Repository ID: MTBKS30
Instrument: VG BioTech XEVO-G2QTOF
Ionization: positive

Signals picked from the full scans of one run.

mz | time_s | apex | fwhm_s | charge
517.133 | 179 | 4.7e2 | 4 | -
323.121 | 179 | 5.5e2 | 2 | -
209.155 | 180 | 6.7e2 | 2 | -
323.127 | 180 | 4.8e2 | 3 | -
130.966 | 180 | 5.4e2 | 5 | -
515.111 | 180 | 5.4e2 | 1 | -
139.039 | 180 | 5.0e2 | 1 | -
225.148 | 180 | 8.0e2 | 2 | -
493.216 | 181 | 5.2e2 | 0 | -
471.121 | 181 | 5.4e2 | 1 | 1
640.281 | 181 | 5.8e2 | 0 | -
130.159 | 181 | 6.9e2 | 3 | -
151.075 | 181 | 1.3e3 | 3 | -
206.081 | 181 | 8.2e2 | 1 | -
493.222 | 181 | 6.7e2 | 1 | -
579.210 | 182 | 5.3e2 | 2 | -
225.151 | 182 | 4.6e2 | 1 | -
774.223 | 182 | 6.5e2 | 1 | -
523.192 | 182 | 5.4e2 | 1 | -
603.176 | 182 | 5.1e2 | 0 | -
443.234 | 182 | 4.9e2 | 1 | -
521.206 | 182 | 6.6e2 | 1 | 1
691.177 | 182 | 5.4e2 | 1 | -
505.189 | 182 | 4.8e2 | 1 | -
647.168 | 182 | 9.3e2 | 1 | 1
156.101 | 182 | 7.2e2 | 3 | -
443.226 | 183 | 5.9e2 | 2 | -
773.227 | 183 | 4.6e2 | 1 | -
163.060 | 183 | 1.0e3 | 1 | -
339.104 | 183 | 8.9e2 | 1 | 1
332.205 | 183 | 8.6e2 | 3 | -
301.035 | 183 | 5.1e2 | 3 | -
197.080 | 183 | 1.0e3 | 3 | -
339.109 | 183 | 9.0e2 | 2 | 1
691.186 | 183 | 5.9e2 | 1 | 1
523.199 | 183 | 5.3e2 | 1 | -
626.228 | 183 | 1.3e3 | 2 | 1
259.077 | 183 | 9.5e2 | 1 | -
565.214 | 183 | 5.8e2 | 2 | -
457.155 | 183 | 1.2e3 | 3 | 1
145.049 | 183 | 1.1e3 | 2 | -
259.083 | 183 | 8.9e2 | 1 | 1
1321.426 | 183 | 7.8e2 | 1 | -
1129.420 | 183 | 5.9e2 | 1 | -
153.127 | 183 | 5.7e2 | 2 | -
565.199 | 183 | 5.0e2 | 1 | -
85.028 | 183 | 4.9e2 | 3 | -
97.028 | 183 | 6.3e2 | 2 | -
165.054 | 183 | 9.0e2 | 2 | -
583.248 | 183 | 5.2e2 | 1 | -
259.081 | 183 | 1.1e3 | 2 | -
697.258 | 183 | 5.6e2 | 1 | -
163.063 | 183 | 5.6e2 | 1 | -
277.093 | 183 | 4.8e2 | 1 | -
610.272 | 184 | 7.9e2 | 2 | -
127.039 | 184 | 6.8e2 | 2 | -
241.071 | 184 | 4.9e2 | 3 | -
1129.397 | 184 | 4.6e2 | 1 | -
582.241 | 184 | 1.5e3 | 2 | -
654.254 | 184 | 6.6e2 | 2 | -
182.090 | 184 | 5.9e2 | 2 | -
165.056 | 184 | 5.1e2 | 1 | -
119.085 | 184 | 8.3e2 | 2 | 1
399.103 | 184 | 4.7e2 | 1 | -
332.210 | 185 | 8.4e2 | 2 | -
133.101 | 185 | 6.8e2 | 3 | -
612.175 | 185 | 6.5e2 | 2 | -
626.227 | 185 | 6.5e2 | 1 | -
371.207 | 185 | 5.0e2 | 2 | -
145.028 | 185 | 4.8e2 | 3 | -
176.151 | 185 | 1.3e3 | 3 | -
400.159 | 185 | 6.5e2 | 2 | -
498.193 | 185 | 6.3e2 | 2 | -
427.169 | 185 | 6.2e2 | 2 | -
498.199 | 185 | 6.6e2 | 3 | -
664.165 | 185 | 5.8e2 | 1 | 2
332.206 | 186 | 9.0e2 | 2 | -
325.110 | 186 | 6.2e2 | 1 | -
559.611 | 186 | 9.0e2 | 2 | 2
603.160 | 186 | 5.2e2 | 1 | -
179.034 | 186 | 6.9e2 | 3 | -
559.109 | 186 | 1.4e3 | 2 | -
337.092 | 186 | 7.0e2 | 3 | -
181.049 | 186 | 8.7e2 | 3 | -
354.089 | 186 | 7.8e2 | 1 | -
165.046 | 186 | 9.3e2 | 3 | -
354.094 | 187 | 6.8e2 | 1 | -
219.148 | 187 | 5.7e2 | 3 | -
295.102 | 187 | 5.2e2 | 2 | -
225.149 | 187 | 5.5e2 | 3 | -
165.054 | 187 | 1.0e3 | 3 | 1
419.132 | 187 | 7.3e2 | 4 | -
474.261 | 188 | 1.5e3 | 3 | -
427.153 | 189 | 4.7e2 | 2 | -
787.217 | 189 | 5.2e2 | 1 | -
450.114 | 189 | 9.0e2 | 3 | -
586.251 | 189 | 7.5e2 | 3 | -
541.204 | 189 | 5.5e2 | 3 | -
402.182 | 190 | 6.2e2 | 3 | -
523.192 | 190 | 5.2e2 | 3 | -
